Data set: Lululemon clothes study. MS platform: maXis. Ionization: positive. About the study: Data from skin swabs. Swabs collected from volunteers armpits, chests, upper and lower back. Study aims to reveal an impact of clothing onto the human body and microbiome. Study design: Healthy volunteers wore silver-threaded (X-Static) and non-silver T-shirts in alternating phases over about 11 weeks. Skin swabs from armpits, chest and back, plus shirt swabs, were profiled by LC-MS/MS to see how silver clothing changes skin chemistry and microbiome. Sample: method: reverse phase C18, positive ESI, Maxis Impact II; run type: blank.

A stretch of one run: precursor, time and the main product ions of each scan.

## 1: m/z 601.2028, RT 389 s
m/z (Th)	Rel. Int.
81.0670	58
85.0634	61
89.0577	77
227.1351	59
229.1324	63
233.0765	94
253.0365	61
264.1353	70
285.1749	56
306.1313	76
313.2173	61
313.2808	63
324.8018	72
381.0970	135
407.2892	65
415.2533	56
416.2685	58
427.2701	56
437.2983	56
456.7626	72
479.1636	108
565.3647	61
581.3292	70
585.3262	61
587.0427	58
592.3865	59
599.3700	56
601.2045	1000

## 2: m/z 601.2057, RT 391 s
m/z (Th)	Rel. Int.
89.0628	91
113.0888	73
133.0844	107
137.1359	89
151.1498	80
175.1459	75
213.1227	94
221.1098	73
228.1687	73
233.0799	105
243.1840	75
262.1194	80
269.1169	71
281.1667	78
302.2065	82
311.0955	80
315.1926	91
341.1974	80
344.1798	71
357.2303	128
379.3156	80
381.0926	164
415.2655	71
479.1694	212
480.1712	89
510.3253	82
599.3264	98
601.2034	1000

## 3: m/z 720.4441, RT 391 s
m/z (Th)	Rel. Int.
135.0821	271
184.0719	1000
185.0793	246
187.1277	288
195.1141	237
203.1396	297
227.1305	237
227.1500	280
239.1050	280
297.1800	246
316.2414	246
319.1770	271
332.6511	322
357.7030	313
378.2427	271
395.2854	254
403.2879	280
407.1902	263
450.2737	280
455.3292	263
482.3282	246
483.3304	280
513.2943	254
520.2888	263
714.4257	246
717.4093	466
717.4534	407
720.4467	449

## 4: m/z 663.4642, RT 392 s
m/z (Th)	Rel. Int.
97.1007	52
125.0943	66
167.1018	49
169.0925	61
184.0744	102
187.0622	64
227.1289	74
233.1590	52
245.1879	58
247.1752	53
266.2041	49
303.1574	69
321.1509	52
326.6777	57
342.1359	58
343.2050	55
363.2548	107
407.3371	63
453.3909	57
460.2718	49
489.3821	57
574.2632	50
576.3889	58
613.4362	53
618.4033	49
661.3696	107
661.4262	49
663.4651	1000

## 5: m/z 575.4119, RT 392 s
m/z (Th)	Rel. Int.
109.0612	66
123.0403	75
123.0801	58
133.0713	64
163.8357	54
165.0896	62
211.0606	56
213.1139	66
230.1613	58
249.1045	68
252.2512	79
270.3204	81
283.1537	56
314.3035	68
325.6814	66
330.0627	79
343.0906	56
347.2122	85
365.2069	62
370.2631	56
404.2281	71
455.3290	71
458.3000	58
497.1488	56
498.7086	58
510.3296	68
573.3932	87
575.4122	1000

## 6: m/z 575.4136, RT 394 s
m/z (Th)	Rel. Int.
89.0543	57
93.0773	40
97.1066	48
124.0852	49
154.0552	54
163.0719	57
175.1591	39
181.0993	43
216.2068	40
221.1365	40
249.1832	43
261.1467	51
263.2330	40
271.2643	43
275.1518	42
309.2262	43
324.1918	49
377.2124	69
404.2043	45
417.3376	42
425.2182	52
455.3123	43
456.3114	40
563.7651	40
564.8343	71
573.3324	43
573.4034	72
575.4103	1000

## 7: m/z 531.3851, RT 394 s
m/z (Th)	Rel. Int.
89.0619	48
111.0795	52
133.0885	54
149.0443	56
177.1211	63
207.0669	48
223.1340	73
232.1355	52
245.1413	75
245.1756	63
265.2660	59
282.2497	48
285.1257	50
309.1141	56
317.1806	59
319.2304	52
378.2032	56
385.2144	48
391.2808	52
413.2266	52
419.2764	50
429.2976	61
431.2639	50
489.2634	61
497.3465	48
499.2782	48
529.3745	90
531.3862	1000

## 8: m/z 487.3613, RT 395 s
m/z (Th)	Rel. Int.
85.0963	70
125.0965	92
133.0987	104
161.0916	72
171.1014	80
189.1269	77
193.1604	80
210.0779	104
227.1768	99
233.0788	72
239.1909	80
249.1483	68
255.0453	77
270.1696	80
287.1654	77
287.6887	72
307.2155	85
326.6703	80
327.2896	87
335.1507	75
348.2554	75
405.3055	68
461.2803	99
469.2528	70
470.3967	68
473.3081	70
485.2625	75
487.3598	1000

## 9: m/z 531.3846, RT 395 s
m/z (Th)	Rel. Int.
89.0689	61
89.9718	59
95.0452	57
151.1129	56
157.0953	50
163.0539	61
172.0862	56
193.0663	52
199.1289	57
201.0811	50
207.0896	63
211.1703	57
213.1108	107
217.1094	56
219.1358	50
247.1375	61
315.1583	56
341.2632	52
347.1785	87
384.2452	52
428.2126	54
463.3099	54
483.2116	57
511.3133	72
520.8561	59
529.2816	52
529.3502	72
531.3881	1000

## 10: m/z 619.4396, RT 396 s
m/z (Th)	Rel. Int.
145.0980	25
158.0228	22
184.0699	35
215.1304	20
227.1198	20
229.1568	22
238.1673	22
255.1789	20
277.2035	24
288.2025	22
299.1984	22
317.1307	24
322.0401	22
331.1996	22
367.2838	20
431.2796	26
435.3259	20
437.3519	21
487.2432	23
499.2778	20
505.9614	20
571.3793	20
603.4241	22
614.0181	20
616.4868	44
617.3434	27
617.4113	27
619.4373	1000

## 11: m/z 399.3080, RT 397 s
m/z (Th)	Rel. Int.
129.0926	79
168.1072	67
171.1078	76
177.1068	67
184.1429	114
197.1527	76
216.1363	86
235.1274	102
240.1498	89
265.0874	63
267.2350	73
289.1871	70
296.2913	73
300.9474	76
309.0508	98
328.1947	83
334.1963	76
358.1812	102
358.9957	108
363.2532	63
363.2912	76
365.2220	86
375.2421	92
380.2622	70
380.7011	83
381.2920	83
383.2776	70
399.3087	1000

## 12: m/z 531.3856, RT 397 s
m/z (Th)	Rel. Int.
128.1170	56
135.1120	59
154.0872	45
157.1003	45
159.0960	45
187.1466	44
203.1707	61
207.0982	54
209.1178	45
213.1051	47
217.1447	58
228.0902	59
245.0662	58
245.1323	44
251.1990	44
321.2481	45
331.2394	47
346.1589	52
351.6905	59
385.2245	84
395.2613	52
477.3591	49
497.3424	54
511.2745	56
511.3265	68
515.3081	52
525.8724	51
531.3856	1000
